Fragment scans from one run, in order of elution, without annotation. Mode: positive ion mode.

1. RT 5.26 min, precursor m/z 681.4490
{"peaks": [[229.038, 188], [231.033, 170], [351.148, 593], [352.147, 155], [353.140, 298], [367.149, 183], [369.154, 1000], [370.153, 221], [371.153, 403], [681.441, 177]]}

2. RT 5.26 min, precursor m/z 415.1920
{"peaks": [[290.039, 293], [331.105, 182], [333.167, 1000], [334.176, 363], [335.182, 175], [373.201, 273], [374.188, 183], [375.170, 170], [377.141, 164], [377.201, 228]]}

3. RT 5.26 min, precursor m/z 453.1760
{"peaks": [[121.053, 628], [155.070, 791], [227.037, 847], [228.234, 1000], [235.044, 672], [411.159, 746], [411.180, 748], [415.175, 851], [434.243, 678], [435.279, 967]]}

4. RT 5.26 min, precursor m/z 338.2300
{"peaks": [[194.077, 490], [221.062, 448], [251.084, 608], [256.068, 424], [283.200, 416], [295.998, 1000], [297.139, 786], [298.156, 768], [299.202, 481], [301.169, 628]]}

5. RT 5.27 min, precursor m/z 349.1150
{"peaks": [[156.981, 232], [185.013, 239], [234.107, 1000], [262.139, 423], [267.064, 447], [267.082, 388], [276.155, 489], [332.219, 705], [333.162, 253], [334.195, 507]]}

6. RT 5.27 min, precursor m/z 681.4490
{"peaks": [[229.038, 249], [269.068, 254], [349.148, 210], [351.146, 876], [352.151, 200], [353.144, 249], [369.155, 1000], [370.158, 295], [371.150, 464], [681.456, 158]]}

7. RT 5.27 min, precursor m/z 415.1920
{"peaks": [[249.022, 319], [287.114, 455], [333.175, 1000], [335.181, 298], [371.187, 292], [373.172, 303], [373.201, 220], [377.189, 377], [378.159, 191], [415.198, 538]]}

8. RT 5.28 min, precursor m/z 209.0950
{"peaks": [[124.989, 280], [161.988, 370], [169.100, 354], [170.003, 202], [170.996, 510], [179.111, 303], [183.120, 244], [194.130, 1000], [195.130, 210], [209.091, 442]]}

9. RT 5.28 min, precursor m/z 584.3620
{"peaks": [[84.082, 98], [123.118, 56], [166.157, 60], [298.201, 657], [299.207, 96], [314.163, 44], [352.163, 56], [370.214, 1000], [371.211, 182], [384.352, 70]]}

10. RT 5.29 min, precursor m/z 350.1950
{"peaks": [[220.133, 349], [234.113, 360], [267.065, 460], [267.090, 407], [311.171, 245], [313.182, 544], [331.189, 659], [333.171, 290], [335.177, 233], [350.196, 1000]]}

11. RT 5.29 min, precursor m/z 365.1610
{"peaks": [[170.994, 151], [199.026, 112], [233.092, 84], [251.124, 1000], [252.128, 121], [283.064, 222], [285.061, 244], [293.210, 139], [349.130, 100], [351.172, 113]]}

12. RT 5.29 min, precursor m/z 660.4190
{"peaks": [[184.074, 343], [333.157, 542], [349.141, 394], [349.169, 1000], [351.153, 460], [351.177, 760], [352.180, 505], [369.185, 578], [545.306, 349], [547.318, 929]]}

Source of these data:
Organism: Lecanicillium psalliotae
Acquired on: Xevo TQ MS
Study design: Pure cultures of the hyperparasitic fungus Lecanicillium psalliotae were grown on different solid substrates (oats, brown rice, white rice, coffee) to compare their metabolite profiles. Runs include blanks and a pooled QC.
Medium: white rice
Strain: H35
Data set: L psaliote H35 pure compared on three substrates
